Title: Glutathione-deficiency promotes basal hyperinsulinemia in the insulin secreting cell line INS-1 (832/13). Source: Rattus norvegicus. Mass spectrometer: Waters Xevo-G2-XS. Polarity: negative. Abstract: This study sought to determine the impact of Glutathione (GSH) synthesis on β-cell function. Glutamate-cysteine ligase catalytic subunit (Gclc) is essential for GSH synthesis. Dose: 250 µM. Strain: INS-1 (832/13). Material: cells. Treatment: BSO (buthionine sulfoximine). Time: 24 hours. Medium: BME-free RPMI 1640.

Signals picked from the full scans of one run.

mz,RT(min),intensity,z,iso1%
236.079,6.35,7.5e3,-,-
176.055,6.36,2.8e4,-,-
435.123,6.36,1.8e4,1,31
466.172,6.36,1.7e4,1,24
104.034,6.36,1.3e4,-,-
281.106,6.36,1.2e4,-,-
168.027,6.36,5.1e4,1,6
500.200,6.36,4.0e4,1,20
245.076,6.36,1.3e4,-,-
244.061,6.36,9.0e3,-,-
406.123,6.36,6.8e3,-,-
286.061,6.36,6.6e3,-,-
239.087,6.36,6.2e3,-,-
449.140,6.36,5.9e3,-,-
337.062,6.37,2.7e4,1,12
380.059,6.37,2.6e4,1,16
359.043,6.37,1.7e4,1,13
238.094,6.37,1.3e4,-,-
572.081,6.37,7.8e3,-,-
405.112,6.37,6.3e3,-,-
146.846,6.37,5.0e4,-,-
148.048,6.37,3.2e4,1,19
146.381,6.37,1.9e4,-,-
241.083,6.37,1.6e4,-,-
586.174,6.37,1.5e4,1,26
259.093,6.37,1.1e4,-,-
331.054,6.37,7.8e3,-,-
244.064,6.37,7.6e3,-,-
369.143,6.37,6.2e3,-,-
101.023,6.37,5.9e3,-,-
525.168,6.37,5.7e3,-,-
151.061,6.38,3.6e4,-,-
128.296,6.38,3.3e4,-,-
596.203,6.38,2.0e4,-,-
133.051,6.38,1.0e4,-,-
150.059,6.38,5.2e3,-,-
445.369,6.39,3.0e4,-,-
200.057,6.39,1.2e4,-,-
407.165,6.39,8.3e3,-,-
186.076,6.39,7.4e3,-,-
401.203,6.39,7.4e3,-,-
641.157,6.39,6.8e3,-,-
350.057,6.39,6.1e3,1,29
445.542,6.39,5.8e3,-,-
563.257,6.39,8.2e4,1,22
476.148,6.39,6.8e4,1,24
290.089,6.39,6.1e4,1,14
144.067,6.39,3.7e4,-,-
308.420,6.39,3.4e4,-,-
246.097,6.39,3.0e4,-,-
218.067,6.39,1.8e4,-,-
498.132,6.39,1.6e4,1,18
126.055,6.39,1.5e4,-,-
349.071,6.39,1.3e4,-,-
640.169,6.39,1.1e4,-,-
171.046,6.39,9.6e3,1,15
156.066,6.39,9.5e3,-,-
291.087,6.39,9.3e3,-,-
325.184,6.39,8.8e3,-,-
427.145,6.39,7.4e3,-,-
362.022,6.39,7.4e3,-,-
828.236,6.39,6.2e3,1,33
247.097,6.39,5.5e3,-,-
307.435,6.40,5.4e4,-,-
637.219,6.40,5.0e4,1,27
263.126,6.40,4.4e4,-,-
143.081,6.40,2.5e4,-,-
187.320,6.40,1.1e4,-,-
1030.029,6.40,5.4e3,2,111
552.187,6.40,5.3e3,-,-
169.061,6.40,5.1e3,-,-
130.048,6.40,1.1e4,-,-
517.175,6.40,9.8e3,-,-
421.079,6.40,5.2e3,-,-
174.040,6.41,7.7e4,1,5
405.162,6.41,8.6e3,-,-
850.168,6.41,7.1e3,1,34
391.094,6.41,3.8e4,1,15
424.577,6.41,1.0e4,2,34
413.077,6.41,6.0e3,-,-
389.116,6.41,5.8e3,-,-
274.055,6.41,5.5e3,-,-
116.034,6.42,1.6e4,1,6
275.086,6.42,1.3e4,-,-
495.163,6.42,8.8e3,1,48
305.099,6.42,8.1e3,-,-
195.047,6.42,7.8e3,-,-
367.106,6.43,7.8e4,1,13
412.145,6.43,2.4e4,-,-
366.107,6.43,1.4e4,-,-
406.121,6.43,6.1e3,-,-
424.126,6.43,6.4e3,-,-
301.065,6.44,1.8e4,1,19
257.077,6.45,7.2e4,1,12
784.151,6.45,2.9e4,1,29
267.110,6.45,1.8e4,-,-
462.133,6.45,1.4e4,1,23
239.068,6.45,8.7e3,-,-
387.151,6.45,6.5e3,-,-
293.099,6.45,3.1e4,-,-
173.056,6.45,1.1e4,-,-
471.269,6.45,8.6e3,-,-
262.078,6.46,2.8e4,-,-
449.116,6.46,6.9e3,-,-
114.018,6.47,4.7e4,-,-
132.295,6.47,4.6e4,-,-
309.031,6.47,1.5e4,1,10
132.790,6.47,1.2e4,-,-
136.042,6.47,7.1e3,-,-
392.109,6.47,6.3e3,1,24
331.013,6.47,1.1e4,1,11
320.987,6.47,8.4e3,1,21
191.019,6.47,5.7e3,-,-
448.113,6.48,4.3e4,-,-
214.071,6.48,1.1e4,-,-
539.112,6.48,9.2e3,1,25
784.434,6.48,8.3e3,1,38
323.108,6.49,8.0e3,-,-
251.091,6.49,6.3e3,-,-
243.061,6.50,8.3e4,1,10
562.091,6.50,7.7e3,1,31
364.119,6.50,3.5e4,1,16
335.075,6.50,1.9e4,1,10
136.963,6.50,1.4e4,-,-
252.094,6.50,1.3e4,-,-
154.012,6.50,8.2e3,-,-
343.056,6.50,6.2e3,1,24
255.235,6.50,5.3e3,-,-
572.081,6.51,2.3e4,1,17
197.035,6.51,7.1e3,-,-
160.025,6.51,6.4e3,-,-
664.117,6.51,4.2e4,1,21
675.767,6.51,3.6e4,2,76
433.123,6.52,6.9e3,-,-
406.116,6.52,2.0e4,-,-
449.122,6.52,1.5e4,-,-
314.965,6.52,1.1e4,1,15
286.068,6.52,1.0e4,-,-
358.091,6.52,8.0e3,-,-
392.103,6.52,6.5e3,-,-
405.122,6.52,6.0e3,-,-
422.110,6.53,8.8e3,1,20
408.095,6.53,6.4e3,1,21
434.146,6.53,6.1e3,-,-
686.838,6.53,5.6e3,2,75
386.968,6.53,4.3e4,1,17
455.097,6.53,3.8e4,1,17
290.981,6.53,1.7e4,1,13
429.013,6.53,6.5e3,1,22
275.022,6.54,7.4e4,1,8
274.025,6.54,1.5e4,-,-
435.173,6.54,1.2e4,1,22
288.035,6.54,8.2e3,-,-
71.013,6.54,5.1e3,-,-
478.202,6.55,3.1e4,1,22
243.061,6.55,7.4e3,-,-
628.810,6.55,5.5e3,2,75
506.206,6.56,7.0e3,1,22
214.049,6.56,5.2e4,1,5
376.455,6.56,2.6e4,-,-
531.120,6.56,9.0e3,-,-
78.957,6.56,8.7e3,-,-
775.193,6.56,6.8e3,1,25
992.474,6.56,6.1e3,2,116
302.099,6.57,1.8e4,-,-
273.039,6.59,1.1e4,-,-
407.165,6.59,9.2e3,-,-
689.815,6.59,5.9e3,2,74
502.179,6.60,6.1e3,1,24
421.075,6.61,6.4e3,-,-
318.131,6.61,5.4e3,-,-
356.993,6.61,4.1e4,1,10
374.978,6.61,1.1e4,1,15
248.973,6.62,9.3e3,-,-
225.098,6.62,1.9e4,1,11
462.177,6.63,2.1e4,-,-
321.130,6.63,1.5e4,1,13
280.101,6.65,1.2e4,-,-
254.990,6.65,8.0e3,-,-
316.114,6.65,1.4e4,1,18
141.016,6.65,1.1e4,-,-
920.960,6.65,9.8e3,2,89
288.087,6.66,9.3e3,-,-
78.957,6.67,6.8e3,-,-
128.034,6.68,3.7e4,1,5
218.067,6.68,7.9e4,1,8
661.168,6.68,6.3e3,1,21
260.079,6.68,6.2e3,-,-
200.056,6.69,4.7e4,-,-
308.417,6.69,3.1e4,-,-
391.134,6.69,2.3e4,1,16
639.186,6.69,1.3e4,1,26
168.026,6.69,6.9e3,1,12
102.055,6.70,7.7e3,-,-
246.097,6.70,7.4e3,-,-
532.189,6.70,2.5e4,1,22
233.078,6.70,1.7e4,1,11
233.075,6.71,1.8e4,1,10
248.970,6.71,7.9e3,-,-
879.387,6.72,3.3e4,2,95
472.736,6.72,1.0e4,2,45
428.214,6.73,1.4e4,1,23
1144.234,6.73,9.4e3,3,232
225.107,6.73,7.9e3,-,-
439.156,6.73,1.6e4,-,-
442.154,6.74,7.7e3,1,22
243.096,6.74,5.8e3,-,-
405.149,6.75,1.5e4,1,19
238.094,6.75,6.1e3,-,-
396.113,6.76,1.1e4,1,16
237.090,6.78,7.3e4,-,-
305.135,6.78,9.2e3,-,-
154.061,6.78,5.4e3,-,-
349.159,6.78,5.6e3,-,-
398.128,6.79,3.0e4,1,17
162.893,6.80,5.5e3,-,-
175.035,6.81,1.7e4,-,-
94.979,6.81,1.3e4,1,7
240.870,6.81,1.2e4,1,7
238.869,6.81,8.9e3,-,-
237.870,6.81,7.6e3,-,-
242.873,6.81,5.2e3,-,-
234.873,6.81,6.6e3,-,-
239.870,6.81,5.3e3,-,-
225.166,6.82,6.5e3,-,-
522.204,6.82,6.8e3,-,-
280.105,6.83,2.9e4,1,14
391.134,6.83,8.9e3,-,-
366.122,6.84,3.0e4,1,13
335.144,6.84,8.5e3,1,21
232.922,6.84,9.2e3,-,-
365.126,6.84,6.1e3,-,-
203.103,6.84,5.8e3,-,-
219.063,6.85,5.8e3,-,-
436.229,6.85,1.5e4,1,22
421.075,6.86,2.3e4,1,14
558.064,6.87,2.8e4,1,15
633.320,6.87,8.5e3,1,26
204.050,6.87,1.7e4,1,10
306.083,6.88,3.9e4,-,-
203.066,6.88,1.3e4,-,-
186.039,6.88,1.0e4,-,-
478.182,6.88,9.7e3,1,22
471.104,6.88,6.1e3,1,18
477.189,6.89,3.3e4,1,25
508.143,6.89,9.0e3,1,26
448.167,6.89,7.5e3,-,-
266.087,6.89,6.3e3,-,-
601.277,6.89,5.9e3,2,58
343.091,6.89,6.4e3,1,20
693.294,6.90,1.9e4,1,30
469.164,6.90,1.7e4,1,20
560.256,6.90,7.6e3,1,30
458.225,6.90,6.9e3,1,30
476.190,6.90,6.3e3,-,-
130.086,6.90,6.1e3,-,-
919.365,6.90,5.8e3,2,86
172.957,6.91,3.7e4,-,-
196.993,6.91,1.3e4,1,14
154.946,6.92,2.0e4,-,-
391.144,6.92,9.0e3,1,17
489.148,6.92,7.6e3,-,-
864.418,6.92,6.1e3,2,90
246.071,6.93,1.1e4,-,-
203.066,6.93,1.2e4,-,-
229.082,6.93,1.1e4,-,-
429.056,6.93,8.6e3,1,16
462.176,6.94,4.2e4,-,-
171.006,6.94,1.3e4,-,-
120.011,6.95,3.1e4,1,4
260.998,6.95,1.3e4,-,-
151.984,6.95,7.4e3,-,-
219.560,6.96,7.5e4,1,3
334.126,6.96,1.8e4,1,18
197.567,6.96,8.7e3,2,25
440.345,6.97,5.4e4,1,10
396.141,6.97,2.1e4,1,19
476.193,6.97,1.4e4,-,-
440.515,6.97,1.3e4,1,24
316.084,6.97,9.4e3,-,-
325.184,6.97,7.3e3,-,-
494.028,6.97,6.1e4,1,8
424.048,6.97,5.1e4,-,-
492.025,6.97,4.7e4,-,-
493.027,6.97,2.7e4,-,-
291.084,6.97,2.4e4,-,-
539.102,6.97,2.2e4,-,-
318.046,6.97,8.6e3,-,-
599.196,6.97,6.0e3,-,-
191.018,6.97,5.6e3,-,-
252.914,6.98,2.9e4,1,9
562.034,6.98,1.0e4,-,-
156.925,6.98,2.1e4,-,-
236.882,6.99,2.9e4,-,-
79.956,7.00,6.4e4,-,-
760.069,7.00,6.3e4,1,22
216.907,7.00,3.6e4,-,-
660.003,7.00,2.4e4,1,16
880.020,7.00,2.3e4,1,27
97.612,7.00,2.2e4,-,-
176.918,7.00,1.6e4,-,-
558.302,7.00,1.3e4,-,-
782.053,7.00,9.8e3,1,26
408.011,7.00,9.8e3,1,13
1081.119,7.00,7.4e3,1,33
662.097,7.00,6.5e3,1,29
540.287,7.00,6.0e4,1,4
97.958,7.00,1.4e4,-,-
540.478,7.00,1.3e4,1,15
540.587,7.00,5.9e3,-,-
134.046,7.01,5.2e3,1,10
283.032,7.02,1.5e4,-,-
239.014,7.02,1.1e4,-,-
284.028,7.02,8.2e3,-,-
168.042,7.02,7.0e3,1,8
726.024,7.03,5.0e4,1,16
482.955,7.03,2.0e4,1,10
485.107,7.03,1.8e4,1,19
727.995,7.03,8.7e3,1,23
494.046,7.04,3.9e4,1,14
111.019,7.04,5.9e3,-,-
303.033,7.04,5.2e4,2,25
806.998,7.04,4.2e4,1,19
1010.080,7.04,2.1e4,1,34
564.068,7.04,1.1e4,1,27
748.008,7.04,8.2e3,1,20
272.954,7.04,6.5e3,-,-
617.057,7.04,5.7e3,2,44
606.761,7.05,4.8e4,-,-
607.957,7.05,4.6e4,-,-
607.337,7.05,3.9e4,-,-
202.071,7.05,2.5e4,1,10
609.190,7.05,6.8e3,-,-
704.042,7.05,6.7e3,1,18
405.149,7.05,6.0e3,-,-
403.198,7.05,4.5e4,1,5
809.157,7.05,3.9e4,1,25
610.869,7.05,2.1e4,-,-
504.119,7.05,1.8e4,1,42
611.039,7.05,1.5e4,-,-
403.362,7.05,1.1e4,-,-
300.354,7.05,1.0e4,-,-
666.042,7.05,8.0e3,1,23
272.958,7.05,6.4e3,-,-
405.153,7.05,6.0e3,-,-
762.029,7.05,6.0e3,-,-
609.326,7.05,5.4e3,-,-
384.985,7.06,7.9e4,1,8
362.005,7.06,9.4e3,1,10
710.049,7.06,1.3e4,1,22
333.058,7.07,3.4e4,1,9
954.062,7.07,1.4e4,1,34
837.401,7.07,1.1e4,2,88
464.952,7.07,1.1e4,-,-
441.970,7.07,9.2e3,1,38
642.893,7.07,7.6e3,-,-
952.095,7.07,5.9e3,1,34
158.924,7.07,2.1e4,-,-
260.872,7.07,2.0e4,-,-
298.856,7.07,6.5e3,-,-
480.963,7.09,7.4e4,1,11
421.368,7.09,4.0e4,-,-
345.008,7.09,1.1e4,-,-
584.909,7.09,7.3e3,-,-
671.010,7.09,4.6e4,1,21
707.030,7.09,3.6e4,1,22
323.355,7.09,3.2e4,1,6
689.020,7.09,2.7e4,1,22
526.106,7.09,1.4e4,1,21
280.022,7.09,9.3e3,-,-
267.016,7.09,8.7e3,-,-
211.000,7.09,8.6e3,-,-
460.999,7.09,5.6e3,1,19
647.323,7.10,3.9e4,-,-
129.018,7.10,3.7e4,1,5
173.007,7.10,3.2e4,1,7
463.015,7.10,1.4e4,-,-
111.007,7.10,1.1e4,-,-
522.979,7.10,1.1e4,1,18
293.134,7.10,7.7e3,-,-
647.526,7.10,6.9e3,-,-
382.995,7.10,7.0e4,1,13
401.005,7.10,6.9e4,1,13
615.120,7.10,1.5e4,1,21
306.048,7.10,1.2e4,-,-
85.028,7.10,7.9e3,-,-
535.034,7.10,7.4e3,-,-
618.119,7.10,5.6e3,-,-
424.047,7.11,6.7e4,-,-
1169.547,7.11,5.3e4,1,51
294.082,7.11,5.1e4,1,11
584.266,7.11,2.2e4,2,56
308.097,7.11,2.1e4,1,15
237.090,7.11,1.2e4,-,-
344.003,7.11,1.1e4,-,-
133.012,7.11,9.8e3,-,-
538.153,7.11,9.1e3,1,21
833.751,7.11,8.7e3,3,134
132.029,7.11,6.8e3,-,-
426.042,7.11,5.9e3,-,-
